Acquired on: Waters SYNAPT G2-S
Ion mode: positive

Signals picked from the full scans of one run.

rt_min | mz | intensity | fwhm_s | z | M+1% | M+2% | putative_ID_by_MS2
6.05 | 361.2728 | 2.1e4 | 21 | 1 | 27 | - |
6.05 | 290.1595 | 1.4e4 | 20 | 1 | 13 | - |
6.05 | 570.2804 | 8.3e3 | 21 | 1 | 33 | - |
6.05 | 799.2455 | 6.6e3 | 77 | 1 | 75 | 63 |
6.05 | 385.2728 | 4.9e3 | 17 | 1 | 31 | - |
6.05 | 681.2417 | 1.7e3 | 28 | - | - | - |
6.05 | 592.2617 | 1.7e3 | 17 | - | - | - |
6.05 | 608.2346 | 1.6e3 | 17 | 1 | 40 | - |
6.05 | 751.2312 | 1.5e3 | 62 | - | - | - |
6.13 | 659.2559 | 5.5e3 | 17 | 1 | 38 | 25 |
6.13 | 603.2908 | 5.5e3 | 25 | 1 | 38 | 12 |
6.13 | 643.2816 | 3.7e3 | 17 | 1 | 27 | - |
6.13 | 546.2804 | 3.2e3 | 21 | - | - | - |
6.13 | 621.3000 | 3.1e3 | 25 | 1 | 45 | 26 |
6.13 | 134.1178 | 2.0e3 | 98 | - | - | - |
6.13 | 269.2263 | 1.7e3 | 17 | - | - | - |
6.13 | 697.2146 | 1.4e3 | 24 | - | - | - |
6.19 | 526.3124 | 2.6e3 | 17 | - | - | - |
6.19 | 779.1486 | 1.4e3 | 72 | - | - | - |
6.27 | 269.0877 | 2.3e4 | 20 | 1 | 13 | - |
6.27 | 583.3218 | 1.7e4 | 15 | 1 | 30 | - |
6.27 | 159.0277 | 1.1e4 | 28 | 1 | 7 | - |
6.27 | 559.1482 | 1.1e4 | 24 | 1 | 24 | - | C20H24N8NaO10+
6.27 | 341.3043 | 8.1e3 | 15 | 1 | 23 | - |
6.27 | 565.3116 | 4.9e3 | 15 | 1 | 23 | - |
6.27 | 137.0943 | 4.2e3 | 12 | - | - | - |
6.27 | 118.0864 | 3.4e3 | 85 | - | - | - |
6.27 | 329.0250 | 3.1e3 | 32 | - | - | - |
6.27 | 144.0809 | 2.7e3 | 20 | - | - | - |
6.27 | 327.1410 | 2.5e3 | 20 | - | - | - |
6.27 | 639.2893 | 2.4e3 | 15 | - | - | - |
6.27 | 623.3158 | 2.1e3 | 28 | 1 | 36 | - |
6.27 | 597.1032 | 1.6e3 | 17 | - | - | - |
6.33 | 137.0462 | 9.3e5 | 20 | 1 | 5 | - |
6.33 | 291.0695 | 2.8e4 | 28 | 1 | 13 | 2 |
6.33 | 110.0350 | 1.8e4 | 24 | 1 | 4 | - |
6.33 | 119.0354 | 1.8e4 | 24 | 1 | 6 | - |
6.33 | 537.1660 | 6.7e3 | 20 | 1 | 30 | - |
6.33 | 575.1218 | 4.8e3 | 28 | - | - | - |
6.33 | 120.0194 | 2.6e3 | 17 | - | - | - |
6.33 | 596.3533 | 2.2e3 | 20 | 1 | 26 | - |
6.33 | 581.3057 | 2.2e3 | 17 | 1 | 42 | - |
6.33 | 153.0407 | 1.5e3 | 20 | - | - | - |
6.39 | 232.1541 | 5.7e4 | 20 | 1 | 13 | 2 |
6.39 | 305.1600 | 8.7e3 | 15 | 1 | 16 | - |
6.39 | 173.0807 | 6.0e3 | 20 | - | - | - |
6.39 | 555.2907 | 3.1e3 | 15 | - | - | - |
6.39 | 240.2320 | 2.8e3 | 97 | 1 | 18 | - |
6.39 | 313.2731 | 2.4e3 | 44 | 1 | 20 | - |
6.39 | 610.3676 | 1.7e3 | 17 | - | - | - |
6.47 | 307.0432 | 1.0e5 | 32 | 1 | 11 | 7 |
6.47 | 175.0016 | 4.9e3 | 32 | - | - | - |
6.47 | 577.2782 | 4.0e3 | 20 | 1 | 28 | - |
6.47 | 283.1219 | 1.7e3 | 73 | - | - | - |
6.52 | 120.0810 | 1.2e5 | 17 | 1 | 8 | - |
6.52 | 103.0543 | 1.5e4 | 17 | - | - | - |
6.52 | 166.0864 | 9.0e3 | 17 | - | - | - |
6.52 | 118.0652 | 8.5e3 | 28 | 1 | 10 | - |
6.52 | 344.9991 | 4.2e3 | 37 | 1 | 20 | - |
6.52 | 149.0597 | 1.7e3 | 17 | - | - | - |
6.60 | 382.1782 | 3.4e4 | 28 | 1 | 22 | - |
6.60 | 338.1889 | 1.8e4 | 28 | 1 | 20 | 6 |
6.60 | 185.0981 | 5.5e3 | 24 | - | - | - |
6.66 | 645.3288 | 5.7e3 | 17 | 1 | 26 | - |
6.66 | 623.3443 | 2.8e3 | 25 | 1 | 15 | - |
6.74 | 158.1176 | 4.9e5 | 20 | 1 | 7 | 1 |
6.74 | 188.0705 | 2.0e4 | 15 | 1 | 14 | - |
6.74 | 146.0600 | 1.1e4 | 20 | 1 | 8 | - |
6.74 | 420.1340 | 6.1e3 | 28 | 1 | 18 | 16 |
6.74 | 144.0809 | 3.8e3 | 24 | - | - | - |
6.74 | 621.3308 | 2.5e3 | 25 | - | - | - |
6.74 | 196.0734 | 2.2e3 | 15 | - | - | - |
6.74 | 256.0960 | 1.8e3 | 20 | - | - | - |
6.74 | 159.0919 | 1.5e3 | 15 | - | - | - |
6.80 | 170.0814 | 1.3e4 | 12 | - | - | - |
6.80 | 404.1594 | 2.6e3 | 28 | - | - | - |
6.80 | 142.0863 | 2.4e3 | 17 | - | - | - |
6.80 | 170.0596 | 2.1e3 | 20 | - | - | - |
6.80 | 332.2058 | 2.0e3 | 12 | - | - | - |
6.80 | 273.1197 | 1.8e3 | 17 | - | - | - |
6.86 | 255.0907 | 4.3e3 | 12 | - | - | - |
6.86 | 301.1438 | 3.2e3 | 12 | - | - | - |
6.86 | 132.1019 | 3.0e3 | 28 | 1 | 12 | - |
6.86 | 496.3377 | 2.5e3 | 40 | 1 | 23 | - |
6.86 | 276.1801 | 2.3e3 | 12 | - | - | - |
6.86 | 214.0921 | 2.1e3 | 17 | - | - | - |
6.86 | 176.0659 | 1.6e3 | 17 | - | - | - |
6.86 | 126.0915 | 1.4e3 | 15 | - | - | - |
6.94 | 244.0789 | 1.4e4 | 17 | 1 | 8 | - |
6.94 | 260.0527 | 1.0e4 | 13 | - | - | - |
6.94 | 138.0549 | 6.3e3 | 16 | - | - | - |
6.94 | 230.0701 | 3.4e3 | 17 | - | - | - |
6.94 | 208.0130 | 2.1e3 | 17 | - | - | - |
6.94 | 186.0755 | 1.6e3 | 16 | - | - | - |
7.08 | 144.1021 | 4.6e4 | 16 | 1 | 8 | - |
7.08 | 182.0576 | 3.4e3 | 16 | - | - | - |
7.08 | 176.8755 | 1.8e3 | 25 | - | - | - |
7.13 | 104.1071 | 1.3e5 | 28 | 1 | 6 | - |
7.21 | 218.1386 | 2.8e3 | 20 | 1 | 12 | - |
7.21 | 273.1203 | 2.4e3 | 28 | - | - | - |
